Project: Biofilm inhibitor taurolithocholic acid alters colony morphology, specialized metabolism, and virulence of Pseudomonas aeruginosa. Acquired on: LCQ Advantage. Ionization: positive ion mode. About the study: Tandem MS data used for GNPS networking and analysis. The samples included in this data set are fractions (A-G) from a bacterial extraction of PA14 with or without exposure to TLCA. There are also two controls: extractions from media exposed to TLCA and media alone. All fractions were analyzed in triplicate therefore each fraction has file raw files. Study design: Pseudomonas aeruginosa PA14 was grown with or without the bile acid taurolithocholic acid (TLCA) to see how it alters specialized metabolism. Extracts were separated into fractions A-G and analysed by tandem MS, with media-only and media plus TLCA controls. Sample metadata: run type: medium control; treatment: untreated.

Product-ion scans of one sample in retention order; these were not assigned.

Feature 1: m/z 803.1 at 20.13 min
412.2 ... 271 | 413.2 ... 180 | 441.2 ... 667 | 465.4 ... 66 | 505.0 ... 462 | 540.8 ... 296 | 557.5 ... 688 | 646.8 ... 382 | 690.0 ... 929 | 733.2 ... 344 | 772.3 ... 266 | 785.3 ... 999

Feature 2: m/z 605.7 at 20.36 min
305.1 ... 107 | 313.2 ... 346 | 369.5 ... 116 | 370.8 ... 85 | 381.4 ... 210 | 425.8 ... 220 | 464.0 ... 209 | 493.1 ... 460 | 493.7 ... 125 | 495.7 ... 163 | 506.0 ... 120 | 507.2 ... 94 | 514.2 ... 77 | 549.0 ... 708 | 549.7 ... 228 | 550.6 ... 86 | 594.9 ... 999 | 596.1 ... 213

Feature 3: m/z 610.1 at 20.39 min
252.4 ... 153 | 265.1 ... 283 | 266.9 ... 153 | 281.0 ... 185 | 284.7 ... 632 | 298.6 ... 344 | 316.2 ... 104 | 349.3 ... 76 | 354.9 ... 999 | 370.9 ... 239 | 386.5 ... 144 | 446.2 ... 273 | 474.6 ... 363 | 496.9 ... 91 | 529.9 ... 360 | 584.9 ... 72 | 593.3 ... 79 | 610.4 ... 200

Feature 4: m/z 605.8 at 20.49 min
250.2 ... 117 | 307.2 ... 143 | 313.5 ... 110 | 321.2 ... 151 | 332.9 ... 83 | 362.4 ... 108 | 387.9 ... 105 | 423.2 ... 79 | 425.5 ... 127 | 436.9 ... 123 | 438.7 ... 128 | 464.2 ... 81 | 469.6 ... 134 | 483.0 ... 200 | 493.0 ... 376 | 549.2 ... 457 | 595.1 ... 999 | 596.0 ... 270

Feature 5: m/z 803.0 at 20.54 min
381.0 ... 133 | 426.5 ... 245 | 462.6 ... 169 | 473.0 ... 312 | 488.9 ... 411 | 607.4 ... 137 | 645.9 ... 999 | 657.4 ... 253 | 674.7 ... 196 | 737.0 ... 281 | 749.2 ... 344 | 771.9 ... 103 | 773.6 ... 316 | 785.5 ... 43

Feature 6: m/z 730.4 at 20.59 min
307.7 ... 170 | 371.2 ... 818 | 456.8 ... 220 | 469.2 ... 249 | 471.8 ... 361 | 503.0 ... 177 | 546.1 ... 984 | 585.1 ... 116 | 594.6 ... 494 | 627.1 ... 703 | 648.8 ... 999 | 685.1 ... 423 | 697.8 ... 395 | 730.4 ... 196

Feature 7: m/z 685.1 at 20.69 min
312.4 ... 112 | 334.6 ... 195 | 351.8 ... 69 | 352.6 ... 109 | 358.5 ... 112 | 359.5 ... 68 | 366.5 ... 90 | 380.5 ... 68 | 428.8 ... 110 | 429.8 ... 125 | 491.6 ... 44 | 492.6 ... 40 | 573.1 ... 999 | 603.8 ... 159 | 604.7 ... 124 | 666.1 ... 73 | 667.6 ... 46 | 685.2 ... 151

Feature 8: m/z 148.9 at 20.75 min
72.3 ... 36 | 84.8 ... 104 | 116.7 ... 999 | 129.6 ... 26 | 133.2 ... 31 | 134.6 ... 279

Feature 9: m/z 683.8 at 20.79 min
282.6 ... 111 | 284.8 ... 71 | 294.4 ... 43 | 297.2 ... 37 | 325.4 ... 45 | 340.9 ... 169 | 341.6 ... 68 | 342.3 ... 53 | 354.9 ... 335 | 356.4 ... 75 | 357.3 ... 57 | 358.5 ... 740 | 372.6 ... 324 | 382.9 ... 59 | 428.8 ... 999 | 461.6 ... 65 | 487.7 ... 80 | 578.2 ... 59

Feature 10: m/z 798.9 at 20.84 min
326.2 ... 121 | 408.3 ... 256 | 440.8 ... 211 | 534.9 ... 287 | 603.5 ... 999 | 606.4 ... 86 | 662.4 ... 111 | 669.9 ... 236 | 670.8 ... 152 | 680.4 ... 258 | 695.7 ... 145 | 707.7 ... 225 | 712.3 ... 166 | 743.6 ... 198 | 763.2 ... 771 | 777.1 ... 111 | 781.4 ... 188 | 785.0 ... 113

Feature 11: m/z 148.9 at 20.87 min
102.0 ... 133 | 116.6 ... 999 | 129.8 ... 47 | 134.3 ... 144 | 149.1 ... 46

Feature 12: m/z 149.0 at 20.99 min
73.0 ... 67 | 83.9 ... 84 | 106.7 ... 61 | 116.0 ... 62 | 116.7 ... 999 | 131.0 ... 46 | 133.9 ... 34 | 134.5 ... 231 | 149.2 ... 66

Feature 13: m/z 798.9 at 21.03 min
396.5 ... 581 | 422.6 ... 394 | 426.4 ... 999 | 483.7 ... 412 | 513.2 ... 521 | 538.9 ... 316 | 597.5 ... 111 | 609.3 ... 124 | 611.6 ... 55 | 651.2 ... 322 | 667.1 ... 129 | 672.7 ... 290 | 685.3 ... 443 | 749.0 ... 148 | 752.9 ... 170 | 761.2 ... 209 | 781.4 ... 814 | 788.9 ... 385

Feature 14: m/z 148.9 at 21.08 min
115.2 ... 71 | 116.6 ... 999 | 120.1 ... 21 | 129.9 ... 93 | 133.6 ... 77 | 134.5 ... 297

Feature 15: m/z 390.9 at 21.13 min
112.6 ... 28 | 149.0 ... 999 | 162.9 ... 21 | 166.7 ... 519 | 180.7 ... 41 | 259.4 ... 21 | 260.4 ... 181 | 278.7 ... 585

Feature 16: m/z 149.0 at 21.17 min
84.9 ... 42 | 105.0 ... 94 | 106.2 ... 68 | 116.6 ... 999 | 121.0 ... 30 | 130.8 ... 173 | 134.6 ... 308 | 149.0 ... 44

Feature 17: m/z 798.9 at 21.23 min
438.8 ... 233 | 460.6 ... 999 | 529.8 ... 226 | 555.6 ... 47 | 603.0 ... 129 | 641.3 ... 214 | 675.6 ... 190 | 712.5 ... 147 | 763.7 ... 70 | 797.4 ... 51 | 799.1 ... 493

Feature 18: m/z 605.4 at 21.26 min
278.7 ... 42 | 313.7 ... 113 | 352.4 ... 44 | 369.6 ... 231 | 370.6 ... 43 | 385.3 ... 49 | 410.0 ... 51 | 425.0 ... 86 | 425.9 ... 388 | 464.2 ... 78 | 478.5 ... 51 | 483.0 ... 95 | 493.1 ... 544 | 513.6 ... 73 | 549.1 ... 342 | 549.8 ... 89 | 595.0 ... 999 | 596.0 ... 76

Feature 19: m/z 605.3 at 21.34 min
313.9 ... 68 | 352.9 ... 53 | 353.6 ... 51 | 362.5 ... 50 | 369.5 ... 117 | 373.1 ... 52 | 380.7 ... 30 | 410.0 ... 61 | 410.7 ... 31 | 418.3 ... 97 | 425.6 ... 448 | 441.1 ... 76 | 478.4 ... 43 | 482.9 ... 119 | 493.1 ... 622 | 549.2 ... 586 | 595.0 ... 999 | 596.0 ... 52

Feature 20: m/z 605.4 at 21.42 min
306.8 ... 120 | 313.9 ... 72 | 366.3 ... 94 | 369.6 ... 424 | 381.1 ... 72 | 385.1 ... 129 | 410.0 ... 111 | 425.6 ... 405 | 437.0 ... 79 | 464.8 ... 55 | 476.2 ... 60 | 482.8 ... 256 | 493.2 ... 810 | 513.6 ... 75 | 514.6 ... 163 | 549.3 ... 548 | 595.0 ... 999 | 596.0 ... 171

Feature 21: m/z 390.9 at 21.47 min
112.6 ... 40 | 149.0 ... 999 | 163.1 ... 33 | 166.7 ... 620 | 180.7 ... 35 | 258.7 ... 25 | 260.4 ... 169 | 278.7 ... 665

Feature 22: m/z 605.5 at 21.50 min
278.8 ... 45 | 306.4 ... 75 | 307.1 ... 51 | 313.8 ... 92 | 352.1 ... 43 | 369.6 ... 141 | 370.4 ... 56 | 371.3 ... 44 | 384.7 ... 50 | 410.1 ... 75 | 425.7 ... 300 | 437.0 ... 70 | 437.6 ... 42 | 482.9 ... 140 | 493.1 ... 863 | 549.2 ... 604 | 595.0 ... 999 | 596.1 ... 153

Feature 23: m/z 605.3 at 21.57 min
278.7 ... 49 | 360.7 ... 40 | 362.6 ... 42 | 369.5 ... 128 | 370.6 ... 44 | 402.5 ... 79 | 418.2 ... 81 | 424.6 ... 55 | 425.7 ... 397 | 426.3 ... 48 | 437.1 ... 30 | 464.2 ... 37 | 482.8 ... 188 | 493.2 ... 397 | 514.5 ... 33 | 549.2 ... 490 | 595.0 ... 999 | 595.9 ... 62

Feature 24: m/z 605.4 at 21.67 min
194.0 ... 37 | 306.7 ... 46 | 315.9 ... 47 | 352.4 ... 58 | 362.6 ... 42 | 369.7 ... 126 | 385.4 ... 83 | 409.9 ... 78 | 418.4 ... 80 | 425.6 ... 462 | 437.6 ... 42 | 440.7 ... 46 | 464.4 ... 63 | 482.9 ... 127 | 493.1 ... 753 | 514.5 ... 53 | 549.2 ... 563 | 595.0 ... 999

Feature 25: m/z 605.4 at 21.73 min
306.5 ... 46 | 313.6 ... 32 | 321.7 ... 36 | 362.6 ... 39 | 369.7 ... 159 | 380.8 ... 68 | 384.0 ... 30 | 418.5 ... 52 | 425.6 ... 364 | 426.2 ... 127 | 431.6 ... 56 | 437.1 ... 57 | 482.9 ... 176 | 493.2 ... 583 | 514.6 ... 41 | 549.2 ... 719 | 595.0 ... 999 | 596.1 ... 102

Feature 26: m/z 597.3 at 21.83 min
193.4 ... 220 | 242.4 ... 230 | 298.3 ... 418 | 305.6 ... 764 | 353.9 ... 271 | 354.7 ... 603 | 361.6 ... 832 | 372.2 ... 406 | 386.3 ... 297 | 410.1 ... 217 | 417.6 ... 999 | 466.9 ... 916 | 480.5 ... 240 | 484.3 ... 263 | 485.2 ... 559 | 498.3 ... 892 | 541.0 ... 635 | 578.9 ... 985

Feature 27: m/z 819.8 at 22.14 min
401.6 ... 537 | 502.6 ... 311 | 597.3 ... 523 | 613.2 ... 476 | 625.0 ... 357 | 751.4 ... 999 | 755.8 ... 712 | 757.0 ... 175 | 773.0 ... 44 | 788.9 ... 287 | 820.1 ... 396

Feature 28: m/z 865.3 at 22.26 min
305.9 ... 43 | 334.5 ... 474 | 348.7 ... 124 | 352.3 ... 89 | 355.6 ... 48 | 366.4 ... 154 | 380.3 ... 171 | 393.9 ... 85 | 475.0 ... 714 | 479.7 ... 86 | 485.6 ... 34 | 488.0 ... 50 | 490.6 ... 154 | 492.1 ... 295 | 505.1 ... 180 | 506.2 ... 999 | 506.9 ... 266 | 815.3 ... 43

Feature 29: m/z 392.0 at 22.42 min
112.6 ... 31 | 149.0 ... 999 | 150.1 ... 22 | 162.9 ... 40 | 166.7 ... 494 | 180.8 ... 32 | 260.4 ... 171 | 278.7 ... 614

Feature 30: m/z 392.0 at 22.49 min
112.6 ... 34 | 149.0 ... 999 | 149.9 ... 32 | 163.0 ... 50 | 166.7 ... 491 | 180.7 ... 22 | 258.6 ... 21 | 260.5 ... 160 | 278.7 ... 702
